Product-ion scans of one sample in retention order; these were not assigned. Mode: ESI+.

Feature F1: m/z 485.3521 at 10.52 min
149.0950 ... 53
149.1252 ... 58
186.0650 ... 45
187.0680 ... 60
234.1213 ... 46
250.0666 ... 52
321.2126 ... 49
321.2736 ... 287
322.2715 ... 62
485.3523 ... 999

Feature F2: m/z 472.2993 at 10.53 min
134.0563 ... 118
135.0301 ... 83
153.0358 ... 100
160.0376 ... 321
178.0460 ... 445
196.0578 ... 999
197.0607 ... 105
238.0627 ... 112
372.2494 ... 88
472.2975 ... 301

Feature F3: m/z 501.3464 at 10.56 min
105.0727 ... 38
192.1800 ... 43
206.1135 ... 38
229.1210 ... 41
441.2282 ... 40
480.3478 ... 38
482.3227 ... 43
483.3315 ... 49
499.3315 ... 81
501.3483 ... 999

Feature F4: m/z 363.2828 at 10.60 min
133.0959 ... 114
137.1308 ... 112
145.1328 ... 111
182.9711 ... 116
190.1259 ... 134
191.1264 ... 117
192.1250 ... 124
321.2067 ... 192
322.1968 ... 145
363.2813 ... 999

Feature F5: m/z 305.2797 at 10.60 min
95.0855 ... 336
105.0678 ... 386
107.0817 ... 321
121.0973 ... 360
135.1132 ... 429
147.1142 ... 322
159.1159 ... 552
161.1268 ... 464
201.1615 ... 999
287.2279 ... 464

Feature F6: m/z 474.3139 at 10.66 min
132.0419 ... 64
134.0581 ... 72
135.0282 ... 37
160.0370 ... 375
161.0403 ... 35
165.0879 ... 72
178.0468 ... 578
179.0495 ... 80
196.0571 ... 999
197.0599 ... 132

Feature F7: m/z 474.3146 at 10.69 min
132.0425 ... 71
134.0574 ... 95
135.0289 ... 48
153.0418 ... 42
160.0360 ... 312
161.0402 ... 61
178.0458 ... 551
179.0488 ... 70
196.0569 ... 999
197.0603 ... 105

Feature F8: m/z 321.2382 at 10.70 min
95.0837 ... 132
105.0666 ... 123
107.0866 ... 126
113.0580 ... 150
121.0991 ... 146
123.1158 ... 148
145.0966 ... 194
173.1283 ... 121
201.1607 ... 162
321.2351 ... 999

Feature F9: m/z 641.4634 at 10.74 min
107.0840 ... 75
109.1005 ... 69
121.1024 ... 59
123.1114 ... 60
141.1251 ... 64
299.2539 ... 300
321.2326 ... 122
341.2032 ... 87
343.2168 ... 999
344.2166 ... 199

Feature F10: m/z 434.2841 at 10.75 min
108.0429 ... 129
109.0992 ... 77
123.1129 ... 90
136.0374 ... 999
137.0406 ... 86
141.1249 ... 237
154.0464 ... 423
245.2234 ... 92
253.2466 ... 94
416.2772 ... 131

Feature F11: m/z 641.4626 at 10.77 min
263.2310 ... 101
281.2431 ... 101
299.2495 ... 95
321.2317 ... 139
343.2165 ... 999
344.2214 ... 274
345.2080 ... 116
345.2363 ... 83
564.2766 ... 86
639.2682 ... 143

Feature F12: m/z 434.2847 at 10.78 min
108.0438 ... 104
123.1152 ... 115
136.0374 ... 999
137.0392 ... 115
141.1248 ... 307
154.0472 ... 412
245.2223 ... 99
253.2482 ... 107
276.1553 ... 87
416.2734 ... 97

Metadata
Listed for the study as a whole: Homo sapiens, Rattus norvegicus
Mass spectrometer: maXis
Preparation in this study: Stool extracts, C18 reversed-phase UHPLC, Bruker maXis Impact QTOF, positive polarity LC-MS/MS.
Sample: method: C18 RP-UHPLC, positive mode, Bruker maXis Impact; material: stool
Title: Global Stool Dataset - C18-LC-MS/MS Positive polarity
